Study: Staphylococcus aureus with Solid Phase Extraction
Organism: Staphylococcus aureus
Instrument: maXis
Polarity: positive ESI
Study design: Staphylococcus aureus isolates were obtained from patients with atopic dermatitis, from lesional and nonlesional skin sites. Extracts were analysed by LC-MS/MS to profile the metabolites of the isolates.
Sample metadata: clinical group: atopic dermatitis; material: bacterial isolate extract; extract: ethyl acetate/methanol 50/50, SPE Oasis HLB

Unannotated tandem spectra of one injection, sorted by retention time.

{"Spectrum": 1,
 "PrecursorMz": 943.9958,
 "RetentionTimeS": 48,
 "mzs": [267.079, 422.957, 530.692, 565.931, 658.970, 695.273, 776.594, 789.962, 881.631, 902.024, 940.999, 943.996],
 "intensities": [86, 82, 95, 53, 88, 36, 95, 78, 46, 59, 86, 999]}

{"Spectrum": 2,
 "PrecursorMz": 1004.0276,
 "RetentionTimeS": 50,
 "mzs": [189.019, 267.065, 464.959, 530.718, 546.986, 776.953, 789.915, 790.008, 800.113, 943.850, 943.990, 945.001, 946.005, 985.295],
 "intensities": [78, 56, 53, 98, 47, 64, 64, 94, 63, 66, 999, 278, 105, 36]}

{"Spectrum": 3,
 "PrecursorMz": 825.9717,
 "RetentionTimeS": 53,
 "mzs": [171.929, 183.909, 227.931, 245.887, 251.974, 254.918, 254.968, 263.896, 301.918, 337.889, 343.218, 357.900, 358.901, 379.026, 379.898, 449.910, 467.929, 469.939, 471.906, 540.659, 559.928, 579.940, 581.928, 695.894, 746.961, 825.976],
 "intensities": [84, 69, 80, 207, 105, 50, 105, 112, 123, 62, 110, 62, 80, 82, 127, 50, 112, 146, 93, 80, 77, 99, 43, 77, 56, 999]}

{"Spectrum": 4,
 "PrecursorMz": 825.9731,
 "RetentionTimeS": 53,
 "mzs": [226.911, 243.092, 243.894, 244.880, 245.013, 245.881, 263.899, 265.901, 339.904, 351.909, 354.940, 357.900, 358.895, 363.671, 396.800, 427.909, 431.939, 449.916, 469.912, 511.925, 581.962, 622.037, 695.915, 695.944, 706.824, 726.676, 822.024, 825.970],
 "intensities": [208, 152, 140, 158, 183, 168, 400, 168, 78, 118, 149, 161, 124, 130, 78, 102, 149, 195, 112, 115, 258, 102, 109, 81, 87, 124, 84, 999]}

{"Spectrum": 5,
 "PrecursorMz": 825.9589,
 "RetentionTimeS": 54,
 "mzs": [245.885, 263.879, 263.899, 266.878, 292.866, 308.902, 317.941, 330.958, 337.903, 357.910, 365.037, 365.964, 443.919, 465.979, 469.909, 546.926, 579.916, 581.930, 582.923, 622.018, 637.967, 675.969, 693.956, 695.923, 695.968, 711.950, 808.182, 823.009],
 "intensities": [482, 237, 330, 322, 296, 482, 533, 262, 339, 440, 347, 330, 406, 229, 491, 246, 491, 999, 296, 237, 347, 296, 923, 372, 364, 500, 246, 356]}

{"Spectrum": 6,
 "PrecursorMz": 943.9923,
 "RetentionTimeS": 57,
 "mzs": [177.987, 247.935, 251.120, 268.916, 456.974, 480.460, 481.506, 585.949, 621.933, 657.933, 665.895, 678.930, 688.616, 769.962, 789.009, 790.034, 903.015, 943.997],
 "intensities": [77, 69, 72, 79, 45, 55, 112, 56, 27, 55, 51, 64, 21, 40, 39, 53, 48, 999]}

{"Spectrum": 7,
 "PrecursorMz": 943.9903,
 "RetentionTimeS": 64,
 "mzs": [170.991, 202.008, 377.906, 395.486, 433.934, 474.808, 545.942, 563.948, 565.965, 655.982, 677.966, 728.959, 782.995, 894.836, 901.978, 902.077, 902.984, 943.999],
 "intensities": [65, 35, 41, 91, 72, 52, 57, 34, 35, 36, 50, 50, 65, 22, 30, 53, 41, 999]}

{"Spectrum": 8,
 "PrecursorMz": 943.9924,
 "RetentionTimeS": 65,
 "mzs": [230.923, 291.877, 321.849, 424.477, 424.969, 433.437, 480.485, 509.892, 545.966, 565.951, 590.733, 672.916, 677.975, 751.956, 903.033, 943.985],
 "intensities": [33, 40, 32, 58, 103, 49, 60, 41, 35, 35, 33, 45, 36, 45, 32, 999]}

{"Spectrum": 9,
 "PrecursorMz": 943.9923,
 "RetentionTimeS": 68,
 "mzs": [80.949, 190.952, 370.459, 431.917, 433.947, 565.977, 597.282, 604.788, 692.860, 755.775, 770.010, 866.611, 901.881, 901.948, 902.031, 922.018, 927.977, 941.666, 943.986],
 "intensities": [29, 20, 38, 37, 16, 38, 24, 22, 18, 21, 13, 22, 25, 18, 37, 26, 9, 8, 999]}

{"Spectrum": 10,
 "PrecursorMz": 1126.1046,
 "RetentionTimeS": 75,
 "mzs": [188.071, 189.073, 205.094, 206.101, 282.052, 333.151, 350.834, 433.943, 501.970, 524.952, 563.981, 750.910, 790.006, 922.007, 923.018, 923.082, 924.038, 943.975, 1086.962],
 "intensities": [729, 58, 999, 94, 103, 67, 87, 67, 91, 58, 55, 60, 80, 523, 190, 101, 51, 51, 67]}

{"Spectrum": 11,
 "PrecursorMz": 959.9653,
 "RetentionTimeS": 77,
 "mzs": [263.892, 323.138, 448.903, 454.946, 566.956, 631.044, 693.922, 901.996, 902.028, 940.968, 958.013, 959.966],
 "intensities": [66, 175, 129, 90, 129, 38, 79, 131, 159, 126, 178, 999]}

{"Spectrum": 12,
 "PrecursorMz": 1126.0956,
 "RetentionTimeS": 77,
 "mzs": [129.053, 144.064, 152.055, 188.031, 188.069, 189.072, 190.082, 203.062, 205.096, 206.097, 207.105, 291.930, 321.053, 373.087, 441.994, 536.493, 675.950, 677.956, 789.816, 789.988, 790.930, 807.996, 921.796, 921.876, 921.921, 922.005, 923.003, 923.045],
 "intensities": [62, 120, 62, 61, 563, 65, 77, 82, 999, 280, 89, 73, 39, 51, 62, 83, 71, 80, 67, 97, 38, 50, 39, 33, 61, 512, 74, 76]}

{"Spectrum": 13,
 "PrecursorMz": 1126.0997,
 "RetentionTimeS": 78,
 "mzs": [146.064, 159.085, 166.924, 170.058, 188.070, 189.072, 190.068, 205.098, 206.100, 227.921, 533.996, 565.967, 676.951, 677.990, 686.029, 778.127, 789.994, 790.874, 922.031, 922.996],
 "intensities": [61, 66, 67, 46, 999, 176, 45, 939, 350, 82, 32, 57, 40, 37, 31, 59, 64, 58, 348, 67]}

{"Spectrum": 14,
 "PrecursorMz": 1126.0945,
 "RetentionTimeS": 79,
 "mzs": [188.019, 188.070, 189.072, 205.097, 206.100, 548.750, 664.961, 677.996, 790.000, 922.004, 922.996],
 "intensities": [38, 685, 127, 999, 128, 33, 42, 48, 53, 254, 46]}

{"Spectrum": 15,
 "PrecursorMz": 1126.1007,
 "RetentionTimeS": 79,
 "mzs": [188.069, 189.081, 205.097, 206.100, 207.029, 922.016, 923.017],
 "intensities": [370, 30, 999, 63, 36, 141, 56]}

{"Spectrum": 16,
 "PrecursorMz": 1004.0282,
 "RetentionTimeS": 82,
 "mzs": [249.069, 378.982, 433.948, 444.961, 485.069, 676.899, 767.971, 921.973, 943.733, 943.782, 943.985, 944.874, 944.930, 944.994, 946.010],
 "intensities": [85, 94, 44, 36, 61, 40, 61, 58, 48, 53, 999, 50, 58, 467, 73]}

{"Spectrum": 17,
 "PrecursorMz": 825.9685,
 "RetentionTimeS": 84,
 "mzs": [205.093, 229.967, 245.889, 247.892, 250.888, 333.948, 336.899, 339.901, 357.903, 357.923, 433.974, 449.935, 465.967, 467.922, 469.930, 477.989, 487.924, 542.199, 581.937, 583.929, 622.020, 624.037, 693.944, 695.946, 725.332, 767.321, 781.813, 825.964],
 "intensities": [64, 118, 161, 124, 86, 94, 77, 118, 107, 94, 71, 174, 77, 103, 141, 88, 77, 73, 244, 120, 174, 73, 255, 156, 75, 71, 86, 999]}

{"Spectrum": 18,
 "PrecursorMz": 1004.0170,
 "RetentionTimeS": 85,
 "mzs": [250.108, 289.944, 454.965, 493.429, 509.994, 545.520, 943.710, 943.753, 943.800, 943.850, 943.998, 944.975, 945.020, 946.939],
 "intensities": [43, 49, 63, 68, 66, 45, 45, 36, 31, 44, 999, 170, 156, 31]}

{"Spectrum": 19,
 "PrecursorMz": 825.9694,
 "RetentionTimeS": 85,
 "mzs": [243.890, 245.896, 254.934, 263.902, 266.883, 274.934, 312.900, 325.024, 337.905, 350.941, 355.931, 358.887, 362.004, 415.971, 418.986, 449.901, 451.936, 455.963, 467.909, 469.902, 539.925, 567.083, 581.911, 581.944, 622.027, 675.969, 821.212, 825.968],
 "intensities": [159, 138, 138, 165, 129, 132, 117, 126, 126, 138, 105, 105, 117, 102, 114, 186, 165, 123, 120, 120, 111, 102, 102, 111, 402, 108, 120, 999]}

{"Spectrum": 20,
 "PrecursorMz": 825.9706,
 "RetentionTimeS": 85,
 "mzs": [183.901, 188.064, 205.095, 228.914, 263.905, 266.871, 283.098, 299.931, 311.937, 325.940, 336.913, 340.941, 345.991, 357.888, 359.919, 360.872, 366.955, 465.286, 467.903, 469.910, 471.912, 558.268, 581.859, 582.900, 621.991, 693.929, 695.935, 825.971],
 "intensities": [86, 117, 138, 99, 104, 119, 99, 125, 80, 65, 84, 69, 138, 134, 99, 69, 130, 97, 110, 93, 86, 112, 71, 84, 155, 106, 110, 999]}

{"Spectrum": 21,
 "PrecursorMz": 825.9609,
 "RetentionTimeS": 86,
 "mzs": [185.947, 188.061, 337.883, 345.941, 357.870, 393.957, 427.917, 436.928, 469.873, 469.900, 469.936, 511.101, 540.009, 559.910, 561.928, 569.094, 581.917, 602.020, 622.010, 668.193, 693.871, 693.917, 693.958, 696.946, 711.956, 790.000, 825.971],
 "intensities": [100, 185, 89, 61, 115, 82, 78, 111, 76, 148, 132, 89, 72, 56, 93, 48, 109, 67, 224, 82, 87, 126, 132, 67, 76, 89, 999]}

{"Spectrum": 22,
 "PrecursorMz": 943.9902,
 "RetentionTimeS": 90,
 "mzs": [355.967, 455.968, 474.962, 480.477, 535.100, 545.925, 566.953, 602.021, 670.650, 730.779, 744.099, 902.018, 943.991],
 "intensities": [39, 34, 46, 66, 34, 39, 30, 33, 25, 29, 29, 32, 999]}

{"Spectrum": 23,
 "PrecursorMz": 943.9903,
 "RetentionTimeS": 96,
 "mzs": [295.070, 321.948, 322.031, 325.188, 367.921, 412.751, 420.692, 424.483, 486.838, 493.978, 542.813, 545.936, 566.939, 621.906, 654.102, 825.929, 829.267, 901.911, 901.993, 902.063, 903.009, 922.027, 924.614, 943.990],
 "intensities": [44, 59, 47, 33, 27, 24, 53, 46, 33, 48, 24, 33, 46, 88, 36, 31, 14, 12, 30, 30, 24, 18, 48, 999]}

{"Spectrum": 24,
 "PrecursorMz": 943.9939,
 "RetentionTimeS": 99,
 "mzs": [211.138, 256.970, 429.978, 442.496, 480.492, 554.028, 621.977, 637.275, 768.998, 816.991, 901.979, 941.000, 943.994],
 "intensities": [49, 39, 42, 53, 95, 19, 34, 32, 22, 12, 24, 21, 999]}

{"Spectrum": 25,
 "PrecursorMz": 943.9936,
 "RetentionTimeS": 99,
 "mzs": [285.964, 432.236, 462.982, 480.473, 509.903, 545.961, 565.961, 657.984, 682.973, 773.196, 789.991, 943.995],
 "intensities": [35, 10, 17, 45, 26, 39, 102, 22, 31, 11, 17, 999]}

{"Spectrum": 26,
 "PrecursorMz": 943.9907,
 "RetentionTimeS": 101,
 "mzs": [190.948, 299.120, 386.477, 480.442, 480.496, 480.968, 559.609, 566.957, 621.932, 621.968, 630.874, 677.973, 718.037, 736.962, 773.938, 790.979, 828.442, 930.241, 943.994],
 "intensities": [32, 31, 32, 13, 20, 41, 13, 17, 24, 48, 31, 23, 26, 14, 32, 14, 25, 16, 999]}

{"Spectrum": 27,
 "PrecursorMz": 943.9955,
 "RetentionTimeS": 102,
 "mzs": [244.993, 271.031, 382.111, 452.955, 484.828, 565.931, 591.819, 604.316, 647.582, 677.976, 740.960, 769.949, 881.886, 901.923, 904.918, 940.948, 943.993],
 "intensities": [19, 20, 18, 18, 13, 23, 7, 9, 29, 11, 28, 18, 20, 17, 11, 18, 999]}

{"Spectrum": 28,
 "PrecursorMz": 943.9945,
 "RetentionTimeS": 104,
 "mzs": [267.115, 283.106, 317.081, 327.229, 395.867, 429.089, 433.943, 451.504, 565.956, 677.989, 789.977, 940.930, 940.979, 943.999],
 "intensities": [15, 80, 56, 36, 27, 75, 65, 91, 153, 53, 44, 80, 45, 999]}

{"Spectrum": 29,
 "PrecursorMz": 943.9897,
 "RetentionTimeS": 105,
 "mzs": [153.072, 264.125, 309.063, 314.074, 360.923, 413.933, 433.939, 545.958, 565.951, 615.182, 631.790, 657.956, 676.959, 677.983, 702.758, 791.035, 835.961, 881.411, 886.953, 901.995, 902.994, 922.047, 941.011, 943.994],
 "intensities": [36, 63, 23, 41, 33, 25, 39, 74, 28, 37, 24, 23, 27, 55, 32, 10, 27, 10, 22, 32, 41, 54, 52, 999]}

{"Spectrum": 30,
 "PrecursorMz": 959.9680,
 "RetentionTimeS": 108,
 "mzs": [248.943, 341.923, 351.999, 424.957, 439.008, 454.864, 518.942, 545.945, 553.256, 565.959, 603.592, 604.976, 657.976, 788.907, 808.839, 902.005, 903.012, 929.641, 940.972, 941.510, 944.774, 948.611, 957.370, 957.954, 958.012, 959.967],
 "intensities": [110, 96, 91, 218, 141, 48, 62, 173, 164, 74, 116, 74, 76, 82, 153, 105, 96, 71, 93, 125, 62, 51, 71, 102, 79, 999]}

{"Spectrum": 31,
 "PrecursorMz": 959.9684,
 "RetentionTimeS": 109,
 "mzs": [302.967, 354.943, 355.913, 442.781, 461.052, 467.201, 611.093, 621.918, 624.969, 643.203, 662.205, 677.937, 707.241, 711.982, 732.566, 769.965, 847.974, 848.837, 879.352, 894.950, 937.992, 940.849, 940.993, 958.006, 959.965],
 "intensities": [120, 64, 139, 61, 90, 83, 98, 59, 105, 56, 83, 88, 83, 93, 90, 107, 66, 78, 49, 42, 56, 139, 115, 115, 999]}

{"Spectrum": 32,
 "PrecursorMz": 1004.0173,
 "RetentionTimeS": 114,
 "mzs": [245.832, 283.074, 283.119, 284.120, 333.048, 540.044, 611.060, 630.882, 703.039, 719.768, 733.267, 734.249, 809.015, 901.936, 921.996, 923.026, 943.894, 943.991, 944.235, 944.839, 944.998, 946.015, 946.592],
 "intensities": [42, 38, 97, 70, 114, 70, 112, 65, 53, 116, 122, 67, 42, 63, 74, 53, 44, 999, 91, 55, 194, 93, 61]}

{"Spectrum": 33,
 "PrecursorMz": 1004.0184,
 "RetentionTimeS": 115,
 "mzs": [238.258, 354.013, 367.214, 377.889, 380.081, 439.973, 576.920, 705.721, 714.936, 726.163, 801.952, 882.128, 929.781, 943.891, 943.993, 944.996, 946.006, 949.882],
 "intensities": [42, 34, 36, 82, 84, 40, 68, 68, 104, 86, 142, 58, 56, 132, 999, 244, 84, 50]}

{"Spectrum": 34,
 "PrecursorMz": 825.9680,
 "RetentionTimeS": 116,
 "mzs": [245.897, 261.900, 265.868, 329.981, 340.901, 348.761, 357.904, 363.242, 413.953, 451.910, 505.496, 508.083, 562.945, 581.940, 583.864, 609.738, 629.977, 694.946, 695.920, 747.016, 805.930, 822.021, 825.974],
 "intensities": [70, 95, 40, 146, 49, 89, 83, 151, 125, 134, 83, 49, 40, 68, 38, 47, 87, 70, 74, 42, 81, 106, 999]}

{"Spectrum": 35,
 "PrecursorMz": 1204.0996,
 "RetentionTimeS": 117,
 "mzs": [283.104, 284.116, 285.140, 559.185, 597.099, 646.044, 658.668, 659.987, 671.951, 706.020, 917.075, 922.014, 925.039, 943.992, 945.010, 945.972],
 "intensities": [999, 282, 56, 68, 79, 47, 59, 64, 37, 132, 64, 54, 66, 511, 98, 88]}

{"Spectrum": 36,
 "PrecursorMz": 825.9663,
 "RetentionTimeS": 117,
 "mzs": [229.927, 245.877, 247.864, 264.896, 266.945, 331.957, 337.910, 365.204, 420.900, 447.888, 463.058, 469.927, 489.170, 559.957, 561.925, 563.909, 569.686, 569.974, 583.930, 693.667, 693.959, 705.989, 712.002, 824.051, 825.970],
 "intensities": [107, 77, 57, 87, 65, 87, 72, 59, 74, 55, 54, 64, 45, 57, 34, 89, 24, 57, 59, 42, 49, 29, 64, 57, 999]}

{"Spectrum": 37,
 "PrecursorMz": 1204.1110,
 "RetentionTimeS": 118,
 "mzs": [283.106, 284.113, 294.824, 299.028, 319.194, 379.769, 475.947, 561.561, 623.017, 637.120, 644.193, 646.193, 688.309, 693.998, 847.990, 922.001, 943.781, 943.992, 944.329, 944.852, 944.972],
 "intensities": [737, 196, 43, 67, 65, 39, 86, 44, 59, 33, 65, 34, 53, 71, 101, 50, 61, 999, 50, 47, 205]}

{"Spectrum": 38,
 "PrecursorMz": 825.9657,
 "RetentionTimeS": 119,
 "mzs": [181.087, 243.984, 256.908, 266.884, 269.931, 283.105, 299.083, 336.894, 337.876, 338.908, 339.889, 370.967, 388.010, 444.664, 467.917, 470.915, 514.012, 530.167, 561.943, 581.913, 581.962, 583.915, 673.957, 693.952, 789.969, 822.009, 823.081, 825.970],
 "intensities": [137, 100, 73, 80, 60, 95, 89, 64, 66, 102, 66, 69, 64, 66, 148, 102, 95, 60, 73, 106, 91, 64, 75, 171, 93, 82, 67, 999]}

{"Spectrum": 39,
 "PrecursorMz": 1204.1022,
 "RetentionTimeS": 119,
 "mzs": [256.119, 283.063, 283.103, 284.110, 318.940, 324.126, 335.099, 490.806, 512.109, 595.015, 597.281, 612.968, 649.056, 665.160, 686.237, 700.781, 714.428, 813.250, 824.965, 921.957, 943.846, 943.999, 944.412, 944.918, 944.979],
 "intensities": [62, 73, 999, 102, 36, 33, 51, 50, 35, 34, 34, 56, 34, 44, 42, 66, 30, 46, 45, 36, 82, 729, 48, 68, 187]}

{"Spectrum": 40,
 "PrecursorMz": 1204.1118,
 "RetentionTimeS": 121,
 "mzs": [283.103, 284.106, 285.085, 299.078, 403.159, 492.038, 560.186, 561.079, 562.204, 922.058, 925.019, 943.842, 943.996, 944.997],
 "intensities": [664, 169, 46, 49, 36, 49, 48, 50, 37, 44, 34, 66, 999, 98]}

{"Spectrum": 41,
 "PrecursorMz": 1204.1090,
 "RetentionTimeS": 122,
 "mzs": [260.053, 283.039, 283.106, 283.192, 284.105, 284.134, 285.099, 452.696, 531.130, 544.108, 574.940, 594.704, 606.947, 671.073, 685.113, 691.569, 824.942, 844.509, 902.987, 943.847, 943.984, 944.592, 944.944, 945.002, 945.959, 946.194, 984.979, 994.037],
 "intensities": [65, 72, 959, 54, 205, 126, 55, 96, 70, 115, 52, 61, 66, 37, 42, 98, 52, 61, 107, 120, 999, 50, 61, 198, 52, 46, 37, 63]}

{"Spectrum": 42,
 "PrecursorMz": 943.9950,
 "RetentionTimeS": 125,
 "mzs": [250.069, 267.081, 320.154, 398.873, 426.964, 427.438, 515.138, 525.961, 713.397, 762.770, 789.963, 790.236, 941.473, 943.990],
 "intensities": [69, 67, 51, 60, 24, 24, 114, 60, 63, 57, 33, 40, 102, 999]}

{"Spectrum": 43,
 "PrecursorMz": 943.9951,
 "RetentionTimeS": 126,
 "mzs": [339.217, 480.482, 565.924, 597.896, 657.978, 677.963, 678.944, 720.685, 772.964, 790.986, 791.037, 888.025, 907.283, 922.036, 938.447, 943.998],
 "intensities": [47, 55, 50, 62, 49, 43, 29, 20, 19, 46, 35, 53, 36, 83, 29, 999]}

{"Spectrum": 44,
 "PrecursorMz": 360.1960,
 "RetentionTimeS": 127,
 "mzs": [217.132, 245.127, 249.091, 263.139, 303.241, 320.969, 321.209, 333.066],
 "intensities": [970, 999, 343, 901, 304, 304, 480, 372]}

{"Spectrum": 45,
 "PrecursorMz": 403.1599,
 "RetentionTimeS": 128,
 "mzs": [194.999, 247.145, 272.165, 285.148, 299.229, 304.156, 337.208, 339.126, 339.227, 340.187, 361.245, 403.160],
 "intensities": [175, 111, 191, 233, 69, 141, 92, 160, 153, 107, 65, 999]}

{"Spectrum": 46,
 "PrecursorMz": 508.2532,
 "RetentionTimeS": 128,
 "mzs": [107.043, 110.064, 141.054, 206.099, 209.087, 227.109, 228.126, 244.110, 245.141, 279.120, 280.097, 281.086, 285.894, 391.199, 392.208, 419.189, 420.189, 491.249, 508.250],
 "intensities": [20, 200, 84, 96, 106, 467, 72, 74, 57, 83, 72, 89, 79, 130, 98, 22, 111, 66, 999]}

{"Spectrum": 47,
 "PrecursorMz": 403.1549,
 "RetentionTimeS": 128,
 "mzs": [98.983, 131.063, 185.032, 230.151, 233.128, 234.136, 237.182, 244.121, 247.141, 254.119, 262.121, 265.167, 288.098, 299.210, 343.012, 379.128, 403.155],
 "intensities": [226, 58, 373, 89, 161, 181, 168, 86, 291, 219, 171, 222, 168, 175, 154, 161, 999]}

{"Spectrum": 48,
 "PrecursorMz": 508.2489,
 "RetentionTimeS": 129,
 "mzs": [110.072, 167.053, 185.103, 209.113, 210.089, 227.110, 254.152, 256.131, 264.752, 297.038, 308.180, 308.920, 314.183, 323.226, 340.147, 351.884, 391.212, 392.216, 417.177, 471.147, 491.231, 508.250],
 "intensities": [163, 110, 67, 79, 48, 218, 23, 44, 23, 100, 73, 59, 80, 57, 70, 18, 100, 48, 42, 56, 54, 999]}

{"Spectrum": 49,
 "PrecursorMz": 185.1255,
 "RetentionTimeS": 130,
 "mzs": [86.095, 162.005, 165.133, 185.128],
 "intensities": [129, 124, 50, 999]}

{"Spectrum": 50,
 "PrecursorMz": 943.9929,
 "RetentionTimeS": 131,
 "mzs": [360.437, 368.389, 413.948, 434.962, 567.265, 617.113, 657.991, 677.938, 677.965, 705.200, 770.969, 789.994, 902.032, 923.715, 943.998],
 "intensities": [37, 120, 47, 45, 82, 77, 80, 120, 97, 133, 80, 133, 206, 41, 999]}

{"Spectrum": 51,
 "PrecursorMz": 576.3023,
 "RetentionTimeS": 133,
 "mzs": [126.055, 155.092, 184.082, 208.102, 209.097, 217.117, 219.113, 221.109, 229.155, 235.116, 249.101, 265.104, 267.125, 270.147, 276.112, 288.105, 314.166, 315.165, 316.182, 337.138, 341.182, 350.132, 363.172, 387.161, 454.222, 473.250, 500.214, 510.241],
 "intensities": [238, 440, 189, 193, 440, 711, 354, 201, 317, 522, 308, 197, 206, 251, 197, 255, 999, 596, 382, 214, 197, 201, 214, 251, 255, 206, 243, 288]}
